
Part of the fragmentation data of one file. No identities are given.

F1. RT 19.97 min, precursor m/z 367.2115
Peak	ProductMz	I
1	119.0838	204
2	123.0775	216
3	133.0977	187
4	145.1023	232
5	157.0966	238
6	159.1175	181
7	171.1132	199
8	173.1224	198
9	185.1309	200
10	187.1456	192
11	199.1486	362
12	239.1776	272
13	249.1562	199
14	255.1744	356
15	257.1822	175
16	267.1746	290
17	271.1701	201
18	283.1716	343
19	285.1854	641
20	295.1703	381
21	301.1799	561
22	303.1934	310
23	313.1798	999
24	314.1842	241
25	319.1902	506
26	331.1903	674
27	332.1944	172
28	349.2002	410
